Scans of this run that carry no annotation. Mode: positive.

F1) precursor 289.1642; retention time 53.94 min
strong (>30%): 98.993
medium (5-30%): 54.938 56.913 68.989 70.887 88.051 95.097 97.112 121.080 123.144 135.052 148.936 163.115 173.199 215.008 229.069 247.279 271.119

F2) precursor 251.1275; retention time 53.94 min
strong (>30%): 59.004
medium (5-30%): 56.978 95.017 98.951 120.093 148.975 152.986 233.035

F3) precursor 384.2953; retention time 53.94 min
strong (>30%): 57.017 58.947 81.008 328.009 357.042
medium (5-30%): 69.011 70.995 82.881 88.031 111.030 117.149 123.022 137.179 175.062 195.078 196.926 198.087 338.383

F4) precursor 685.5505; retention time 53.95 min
strong (>30%): 570.540
medium (5-30%): 73.071 91.075 202.173 221.101 225.023 238.980 284.113 343.016 355.107 356.106 358.905 360.021 360.373 427.987 429.223 429.979 570.986

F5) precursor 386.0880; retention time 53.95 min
strong (>30%): 221.997 225.083 226.095 240.050 357.738
medium (5-30%): 74.042 91.021 148.984 150.048 167.002 167.992 221.017 228.012 239.025 281.992 296.086 298.978 300.057

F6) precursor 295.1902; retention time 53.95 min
strong (>30%): 225.118
medium (5-30%): 57.017 73.010 91.043 226.986

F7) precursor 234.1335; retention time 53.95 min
strong (>30%): 111.052 154.964 173.015 217.048
medium (5-30%): 44.936 54.977 56.949 70.967 83.001 85.025 89.051 100.941 129.036 177.891 191.891 199.098 205.988 218.199

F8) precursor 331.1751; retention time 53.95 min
strong (>30%): 99.105
medium (5-30%): 54.993 56.987 68.978 70.997 81.031 83.078 84.968 91.025 95.068 97.110 137.075 148.984 150.128 177.043 228.999 271.016 313.173

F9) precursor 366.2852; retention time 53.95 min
strong (>30%): 56.964 88.095 100.994
medium (5-30%): 85.004 95.000 102.129 111.037 136.093 139.117 156.043 157.077 159.178 178.928 195.198 233.010 324.124 331.231 349.364

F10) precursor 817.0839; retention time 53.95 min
strong (>30%): 183.926 508.920 551.861
medium (5-30%): 185.140 355.010 383.825 467.727 468.194 473.820 482.819 509.801 525.044 536.138 552.356 563.248 590.467 618.800 757.131

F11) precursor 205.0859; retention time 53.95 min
strong (>30%): 114.959 133.039 148.948 149.929 159.937 177.989 187.914
medium (5-30%): 69.037 88.020 96.113 109.939 121.922 123.993 134.964 136.133 162.064 164.027 191.037

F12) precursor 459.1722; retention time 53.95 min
strong (>30%): 149.020 167.062 168.051 221.042 222.105 225.009 226.028 239.101 240.007 299.074 299.931
medium (5-30%): 73.029 91.022 102.142 150.070 159.104 282.040 295.911

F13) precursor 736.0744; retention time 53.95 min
strong (>30%): 102.072
medium (5-30%): 73.984 88.080 398.846 425.972 467.745 482.854 509.867 524.799 551.971 657.734
weak (<5%): 103.101 382.650 468.115 524.223 551.254 580.865 584.034

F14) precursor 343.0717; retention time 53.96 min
strong (>30%): 72.935 90.970 102.088 105.061 162.886 301.085
medium (5-30%): 57.007 71.092 73.994 85.051 88.053 93.083 99.022 110.945 119.135 255.158 283.041 326.811

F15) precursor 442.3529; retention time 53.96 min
strong (>30%): 58.929 88.105
medium (5-30%): 56.899 59.956 99.020 99.973 102.085 117.005 175.058 353.008 373.097 382.198
weak (<5%): 81.047 250.054 358.912 391.402 425.136

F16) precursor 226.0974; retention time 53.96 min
strong (>30%): 54.941 83.099
medium (5-30%): 73.035
weak (<5%): 57.062 69.006

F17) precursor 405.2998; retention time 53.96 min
strong (>30%): 56.945 71.057 148.982 222.168 223.023 224.053 226.113 227.116 228.159 240.084 284.896 297.043 298.084 301.225 302.092
medium (5-30%): 166.968 240.922 316.015

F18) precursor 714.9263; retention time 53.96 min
strong (>30%): 120.983 383.443 383.861 398.759 425.841 467.850 482.823 509.920 513.809 541.866 562.967 605.085
medium (5-30%): 399.753 471.941 478.796 535.919 578.101 697.315

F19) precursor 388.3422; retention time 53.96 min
strong (>30%): 111.034 128.923 147.014
medium (5-30%): 56.955 71.036 72.947 90.912 101.023 102.113 148.979 166.995 223.950 226.160 227.127 228.751 242.109 284.817 354.964

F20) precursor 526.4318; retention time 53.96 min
strong (>30%): 89.020 100.127 133.078 284.732
medium (5-30%): 87.997 177.077 184.173 283.102 286.176 327.205 360.803 375.830 408.847 445.702 453.254 485.207 508.318 509.246

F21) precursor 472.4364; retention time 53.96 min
strong (>30%): 88.119 102.120
medium (5-30%): 74.009 230.925 356.814 357.325 358.938 374.804 378.218 385.055 402.406 430.527 455.653
weak (<5%): 245.249 311.309 402.949 428.260 429.975

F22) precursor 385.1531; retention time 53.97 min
strong (>30%): 225.068 227.000 240.980
medium (5-30%): 73.074 91.009 149.038 150.994 166.880 168.931 221.047 223.027 226.108 229.084 239.073 297.060 298.992 300.910 358.957

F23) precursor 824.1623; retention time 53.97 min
strong (>30%): 88.095 102.108 552.798 585.018
medium (5-30%): 426.915 468.822 510.861 525.015 525.547 526.245 550.532 553.191 584.472 598.132 628.064 690.333 737.244 759.809

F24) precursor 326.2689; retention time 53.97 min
strong (>30%): 58.992 242.015
medium (5-30%): 44.914 56.899 71.041 85.074 88.083 117.046 121.037 183.123 210.094 284.234
weak (<5%): 123.107 165.082 283.925

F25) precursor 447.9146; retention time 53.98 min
strong (>30%): 98.966 208.880 210.833 320.961 362.005
medium (5-30%): 72.989 73.995 91.114 148.985 149.890 171.098 227.136 318.952 359.754 360.941 362.349 365.308 430.756

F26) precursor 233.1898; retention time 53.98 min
strong (>30%): 56.953 159.008 176.884 190.995
medium (5-30%): 55.000 81.027 95.050 104.864 107.082 119.141 123.120 134.989 149.155 162.995 175.134 177.853 187.124 214.951

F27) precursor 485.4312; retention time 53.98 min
strong (>30%): 58.907 102.120 357.668
medium (5-30%): 74.073 86.100 123.112 202.218 284.289 317.004 356.673 358.222 358.938 363.217 374.020 401.201 401.965 415.482 467.166

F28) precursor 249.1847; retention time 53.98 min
strong (>30%): 56.991 80.970 100.992 104.952 162.107 204.062 232.049
medium (5-30%): 58.999 71.076 78.906 87.062 106.975 107.862 123.092 150.074 174.061 190.228 193.974

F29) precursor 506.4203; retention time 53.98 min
strong (>30%): 88.029 122.982 411.210
medium (5-30%): 89.059 97.077 109.071 134.956 219.256 229.234 285.219 426.266 467.892 489.473
weak (<5%): 66.959 142.014 191.214 466.066 490.385

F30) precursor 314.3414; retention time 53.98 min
strong (>30%): 91.076 91.992 148.999 149.994 225.128
medium (5-30%): 54.904 81.024 99.019

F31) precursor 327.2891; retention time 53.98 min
strong (>30%): 98.977 233.064
medium (5-30%): 57.050 67.019 95.023 102.120 126.999 153.050 174.952 215.023 228.083 242.939 251.028
weak (<5%): 83.054 85.013 123.038 135.140 309.132

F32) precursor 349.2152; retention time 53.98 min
strong (>30%): 87.946 147.036
medium (5-30%): 56.925 59.042 93.096 99.037 118.980 125.138 148.909 164.100 213.063 228.913 302.891 331.146
weak (<5%): 121.043 187.082 199.076 307.172

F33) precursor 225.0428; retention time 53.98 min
strong (>30%): 54.925 83.098
medium (5-30%): 72.986
weak (<5%): 56.932

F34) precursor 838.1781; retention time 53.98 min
strong (>30%): 102.120
medium (5-30%): 103.023 213.033 428.668 507.716 513.026 528.045 544.278 545.858 554.902 559.093 587.060 595.813 617.663 641.970 705.062 739.846 748.269

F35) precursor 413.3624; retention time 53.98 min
strong (>30%): 56.982 58.942 70.919 74.030 85.023 87.015 111.100 129.031 170.849 189.043 239.113 249.063 266.987 312.919 355.962 358.148 385.324 395.336

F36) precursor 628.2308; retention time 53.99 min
strong (>30%): 81.095 91.008 166.958 221.078 223.112 225.006 226.965 227.288 239.017 241.039 295.053 296.214 297.142 299.152 300.993 353.656 355.032 611.544

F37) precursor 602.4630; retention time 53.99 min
strong (>30%): 102.082 399.804 412.692 427.845 454.848 602.461
medium (5-30%): 81.090 95.042 97.075 109.090 247.276 265.194 356.892 384.841 483.903 511.572 511.875 538.832

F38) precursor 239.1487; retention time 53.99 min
strong (>30%): 56.923 59.010 237.164
medium (5-30%): 68.944 81.016 95.005 97.069 108.979 111.105 121.114 123.092 145.075 148.987 161.194 163.003 177.120 180.894 219.011

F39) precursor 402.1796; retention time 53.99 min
strong (>30%): 98.991 221.000 222.132 225.015 226.105 239.031 240.038 295.044 296.089 300.036
medium (5-30%): 72.924 99.989 149.040 167.050 171.107 226.945 227.985 314.162

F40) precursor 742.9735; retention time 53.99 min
strong (>30%): 383.776 453.804 510.683 537.913 619.874
medium (5-30%): 184.041 370.958 410.881 411.772 467.700 469.027 469.573 483.506 495.924 510.007 511.078 577.919 701.063

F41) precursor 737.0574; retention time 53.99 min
strong (>30%): 102.121 468.774 510.928 525.830 552.933
medium (5-30%): 74.109 103.133 356.723 384.814 399.709 426.779 440.819 483.793 584.882 585.255 619.805 658.702 659.055

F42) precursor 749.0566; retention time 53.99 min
strong (>30%): 88.121
medium (5-30%): 88.970 510.991 682.481
weak (<5%): 507.661 516.520 535.563 619.980 625.735

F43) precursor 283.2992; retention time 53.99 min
strong (>30%): 88.119 142.082
medium (5-30%): 54.951

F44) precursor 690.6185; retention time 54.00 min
strong (>30%): 369.332
medium (5-30%): 102.075 121.051 147.084 161.047 175.175 183.977 203.160 255.142 369.844 400.776 413.882 426.160 464.948 470.100 514.982 549.197 553.734

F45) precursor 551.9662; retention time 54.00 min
strong (>30%): 383.758 425.883 467.846
medium (5-30%): 149.075 221.050 223.072 225.060 227.058 239.078 240.014 241.106 297.100 299.014 356.078 371.145 382.742 424.798 509.869

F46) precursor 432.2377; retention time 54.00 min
strong (>30%): 119.081 135.057
medium (5-30%): 72.916 74.106 91.112 99.012 104.996 111.005 147.126 167.030 168.821 361.838 373.015 414.224
weak (<5%): 59.964 74.972 317.060 378.653

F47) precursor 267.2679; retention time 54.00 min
strong (>30%): 57.029 69.067
medium (5-30%): 70.976 81.077 83.005 85.064 95.090 97.007 99.006 109.050 111.032 121.096 123.088 135.024 137.077 149.147 211.222 249.115

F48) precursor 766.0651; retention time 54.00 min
strong (>30%): 102.041
medium (5-30%): 74.040 183.998 398.917 428.750 472.016 480.845 512.833 522.944 523.791 539.191 544.844 550.856 551.158 582.938 646.078 670.320 748.079

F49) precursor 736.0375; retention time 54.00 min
strong (>30%): 102.114
medium (5-30%): 74.032 383.854 425.894 467.890 509.905 512.831 524.890 544.942 551.940 657.946
weak (<5%): 166.066 482.685 511.738 619.059

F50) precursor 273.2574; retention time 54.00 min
strong (>30%): 56.923 68.927 105.034 109.053 123.082 133.111 135.022 147.038 149.043 163.037 170.195 175.130 199.121 212.983 215.094 217.147 227.023 255.122

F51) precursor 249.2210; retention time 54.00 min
strong (>30%): 56.974 118.090 149.060 161.100 193.077
medium (5-30%): 58.909 81.062 94.980 107.036 109.132 119.065 132.145 133.002 137.060 162.905 175.173 189.148 230.999

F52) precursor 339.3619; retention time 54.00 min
strong (>30%): 56.998 69.031 71.074 80.956 83.078 85.108 95.070 97.115 109.117 111.041 135.104
medium (5-30%): 55.033 66.958 98.090 149.082 283.296 304.351 321.097

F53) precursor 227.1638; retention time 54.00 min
strong (>30%): 55.019 83.088
medium (5-30%): 73.038

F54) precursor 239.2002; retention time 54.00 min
strong (>30%): 72.914 88.995 91.028 102.081 221.014
medium (5-30%): 54.932 57.014 58.998 81.063 95.061 105.062 109.062 137.115 149.140 161.008 183.161 193.202 197.016

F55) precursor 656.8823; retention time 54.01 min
strong (>30%): 449.670 491.987 506.872 533.942 573.740 615.549 615.917
medium (5-30%): 123.127 355.275 380.892 398.731 409.664 509.799 520.994 552.948 560.161 565.908 588.270

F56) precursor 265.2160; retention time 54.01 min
strong (>30%): 56.978 59.010 68.972 73.044 81.045 83.026 95.103 107.005 109.112 120.993 125.133 137.087 149.079 163.202 177.167 229.245 247.147
medium (5-30%): 190.957

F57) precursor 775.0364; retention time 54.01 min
strong (>30%): 183.965 314.308 315.296 383.795 425.739 440.766 467.881 482.910 510.001 513.962 541.843 577.950 604.981 715.015
medium (5-30%): 399.866 441.754 526.061 564.049

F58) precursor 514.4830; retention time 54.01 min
strong (>30%): 81.083 102.093 371.830 427.827 455.248 459.164 497.299
medium (5-30%): 120.978 183.983 212.200 325.020 351.283 372.191 382.881 386.195 431.758 443.353 479.492

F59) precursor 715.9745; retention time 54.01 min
strong (>30%): 356.669 384.821 426.763 441.744 468.864 483.842 510.959 514.939 542.872 578.916 606.076
medium (5-30%): 357.069 399.759 400.742 482.880 521.757 563.895 591.993

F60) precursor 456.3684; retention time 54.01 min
strong (>30%): 102.120
medium (5-30%): 73.995 88.070 111.019 356.876 358.754 456.364
weak (<5%): 56.955 85.061

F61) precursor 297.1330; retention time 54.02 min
strong (>30%): 224.982 227.002
medium (5-30%): 57.038 68.987 71.054 72.976 75.016 81.058 83.071 85.106 91.049 92.999 95.038 225.855 226.232 229.086 281.012 283.157

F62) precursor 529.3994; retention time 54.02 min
strong (>30%): 102.016 184.035
medium (5-30%): 103.119 104.144
weak (<5%): 88.043

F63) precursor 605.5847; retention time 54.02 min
strong (>30%): 299.235 346.361 570.534
medium (5-30%): 67.032 68.918 70.995 81.041 94.980 109.049 110.993 121.144 123.107 135.051 265.022 430.760 457.732 472.964 499.658

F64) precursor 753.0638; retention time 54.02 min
strong (>30%): 88.046 183.973
medium (5-30%): 89.080 349.149 385.063 445.682 464.780 473.830 525.712 540.948 585.209 632.433 632.747 633.147 653.051 675.185
weak (<5%): 426.475 552.849

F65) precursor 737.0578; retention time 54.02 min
strong (>30%): 102.102 511.897 553.966
medium (5-30%): 74.048 88.069 102.994 357.737 400.889 427.810 441.692 468.794 469.805 526.586 526.948 553.139
weak (<5%): 385.848 558.845 586.030

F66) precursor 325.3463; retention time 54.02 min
strong (>30%): 57.018 68.915 83.046 84.959 97.063 102.093 307.202
medium (5-30%): 58.889 71.072 94.996 111.044 125.139 147.050 211.093 260.857 264.982 279.197 289.078

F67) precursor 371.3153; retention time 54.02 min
strong (>30%): 72.976 91.019 284.993 286.971 357.085
medium (5-30%): 75.060 83.044 91.940 93.036 101.131 111.112 112.071 129.064 130.040 149.152 151.022 169.126 355.149

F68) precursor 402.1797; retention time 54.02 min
strong (>30%): 56.986 71.038 99.064 149.011 222.254 223.182 224.084 224.979 226.018 227.071 227.950 297.074 298.108 301.021 303.317
medium (5-30%): 302.090 320.938 327.321

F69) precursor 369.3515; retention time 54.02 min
strong (>30%): 73.031 91.056 101.057 111.023 129.109 147.089 284.962 357.828
medium (5-30%): 54.969 56.982 70.955 149.043 166.995 169.020 268.834 299.069 301.063 355.033

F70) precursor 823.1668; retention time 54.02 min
strong (>30%): 88.021 102.114 540.651 551.767 552.090
medium (5-30%): 152.820 184.809 273.920 425.909 440.967 482.770 500.828 508.952 509.700 614.913 621.408 629.391 804.838

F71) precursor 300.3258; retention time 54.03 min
strong (>30%): 57.027 97.115 114.155 247.170 281.993 283.161 283.998
medium (5-30%): 71.046 74.070 81.023 133.067 139.846 147.102 210.882 239.919 246.283 255.065 282.686

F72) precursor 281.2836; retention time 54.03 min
strong (>30%): 56.960 72.963 90.999 95.109 109.003 150.975 265.004 267.072
medium (5-30%): 54.913 69.010 81.097 82.918 84.978 97.059 149.971 221.192 224.932 239.063

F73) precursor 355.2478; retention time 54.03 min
strong (>30%): 56.973 73.056 90.966 286.019
medium (5-30%): 71.021 74.020 85.117 92.093 102.044 142.048 176.199 177.104 249.184 250.170 269.846 270.155 285.027 339.858

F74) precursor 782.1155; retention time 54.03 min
strong (>30%): 184.020
medium (5-30%): 468.761 510.934 553.045 584.989
weak (<5%): 525.760

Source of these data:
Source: Homo sapiens
Acquired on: Orbitrap Eclipse
Sample: material: plasma (NIST SRM 1950 reference material); method: MS/MS in quadrupole linear ion trap
Project: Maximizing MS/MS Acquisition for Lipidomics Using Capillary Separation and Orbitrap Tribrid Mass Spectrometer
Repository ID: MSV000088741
